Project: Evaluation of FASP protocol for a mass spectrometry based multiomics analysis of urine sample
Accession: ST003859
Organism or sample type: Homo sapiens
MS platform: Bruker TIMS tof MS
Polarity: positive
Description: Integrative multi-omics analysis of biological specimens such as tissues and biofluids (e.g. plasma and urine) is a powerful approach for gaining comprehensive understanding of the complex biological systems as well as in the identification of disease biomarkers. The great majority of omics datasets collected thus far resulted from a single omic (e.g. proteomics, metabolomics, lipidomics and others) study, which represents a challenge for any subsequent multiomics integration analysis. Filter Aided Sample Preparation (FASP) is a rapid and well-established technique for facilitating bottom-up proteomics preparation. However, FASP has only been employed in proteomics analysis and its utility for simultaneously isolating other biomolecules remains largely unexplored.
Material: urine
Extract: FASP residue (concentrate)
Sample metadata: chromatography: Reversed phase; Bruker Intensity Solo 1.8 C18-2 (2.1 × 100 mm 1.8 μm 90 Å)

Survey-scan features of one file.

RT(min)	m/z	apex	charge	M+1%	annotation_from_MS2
9.38	429.225	2.3e4	-	-
9.38	447.236	2.3e4	1	31	C25H35O7+
9.38	271.204	2.2e4	-	-
9.38	253.194	1.2e4	1	26
9.39	288.158	2.4e4	1	19	C17H22NO3+
9.39	274.182	1.8e4	1	24	C14H28NO2S+
9.39	464.190	3.7e4	1	26	C23H30NO9+
9.39	257.156	1.7e4	1	19
9.39	602.297	1.4e4	1	35
9.40	204.086	1.2e4	-	-
9.43	527.283	1.2e4	-	-
9.45	316.247	1.3e5	1	24	CAR 10:0, C17H33NO4 [M+H]+
9.55	285.180	3.4e4	1	18
9.56	476.189	1.6e4	1	26
9.57	478.205	3.6e4	1	31
9.58	463.231	1.2e4	1	31
9.59	287.199	4.2e4	1	20	C19H27O2+
9.63	509.272	1.5e4	1	31
9.64	328.247	2.1e5	1	25
9.69	316.247	1.7e4	1	28
9.73	490.205	1.5e4	1	26
9.79	553.291	4.3e4	1	34
9.79	328.247	3.7e4	1	24
9.80	479.208	1.4e4	-	-
9.80	302.174	1.3e4	-	-
9.80	624.335	1.2e4	1	38
9.87	201.054	6.2e4	1	15
9.87	290.101	4.7e4	1	18	C15H16NO5+
9.88	478.205	4.7e4	-	-
9.88	465.246	2.7e4	1	28
9.94	353.100	1.7e4	1	20
9.94	451.192	1.4e4	1	28
9.94	235.168	1.3e4	1	22	C15H23O2+
9.95	330.262	5.2e4	1	19	CAR 11:0, C18H35NO4 [M+H]+
10.00	307.200	1.1e5	1	23	C17H27N2O3+
10.00	329.182	2.5e4	1	20
10.00	182.117	1.5e4	1	13	C10H16NO2+
10.00	635.374	1.3e4	1	38
10.02	459.218	1.3e4	1	26
10.03	555.307	1.9e4	1	35
10.03	401.215	1.2e4	1	23
10.05	482.236	2.2e4	1	27
10.07	274.273	7.9e5	-	-	C16H36NO2+
10.09	275.276	3.4e5	1	11
10.09	274.293	1.2e5	1	6
10.10	274.740	2.7e4	1	2
10.10	735.551	1.9e4	1	40
10.16	230.247	6.5e5	1	18
10.16	318.299	3.7e4	1	19	C18H40NO3+
10.18	342.262	5.0e4	1	25	CAR 12:1, C19H35NO4 [M+H]+
10.20	555.307	2.2e5	1	35
10.21	531.308	1.3e4	1	33
10.26	290.267	5.2e5	1	21	C16H36NO3+
10.29	244.262	7.3e4	1	18	C15H34NO+
10.31	355.171	5.6e4	1	20	C16H28NaO7+
10.33	272.257	6.6e4	1	21	C16H34NO2+
10.33	254.247	3.2e4	1	18	C16H32NO+
10.39	237.147	2.0e4	1	17	C14H21O3+
10.41	288.288	4.2e4	1	21
10.44	302.267	8.9e4	1	23
10.44	257.225	7.0e4	1	21	C19H29+
10.52	535.285	2.0e4	1	32
10.59	288.288	7.4e4	1	22
10.64	212.019	4.8e4	1	14
10.64	167.993	1.7e4	1	9	C7H6NS2+
10.65	557.323	1.4e4	1	38
10.74	209.116	8.5e4	-	-	C12H17O3+
10.74	251.126	4.5e4	1	18
10.74	269.137	2.6e4	-	-
10.77	210.120	1.3e4	1	13
10.78	467.150	5.0e4	-	-
10.83	484.288	2.6e4	1	30	C25H42NO8+
10.84	255.209	7.5e4	1	25	C19H27+
10.84	273.220	5.6e4	1	23	C19H29O+
10.84	489.243	4.2e4	1	27
10.84	291.230	2.7e4	-	-	C19H31O2+
10.84	757.484	1.4e4	1	45
10.85	431.240	1.1e5	1	29	C25H35O6+
10.85	527.294	1.9e4	1	27
10.86	449.251	1.9e4	1	29
10.86	955.497	1.3e4	1	60	C50H76NaO16+
10.87	897.494	1.2e4	1	58
10.88	739.474	2.2e4	1	48
10.98	427.157	1.3e4	1	31	C20H27O10+
11.01	299.235	1.3e4	-	-
11.22	432.309	1.3e4	-	-	C26H42NO4+
11.31	414.298	1.2e4	-	-
11.35	448.303	1.2e5	1	30	C26H42NO5+
11.35	470.285	2.2e4	-	-	C26H41NNaO5+
11.36	319.225	1.7e4	1	24	C20H31O3+
11.37	316.319	1.4e4	1	22
11.38	288.252	5.5e4	1	18	C16H34NO3+
11.54	316.319	2.1e4	1	22
11.65	437.212	1.6e4	1	25
11.98	422.252	1.5e4	1	29
12.28	409.160	3.6e4	1	23
12.28	425.134	1.2e4	-	-
12.30	597.361	1.2e4	1	36
12.59	209.116	4.1e4	-	-
12.59	251.126	1.9e4	1	17	C14H19O4+
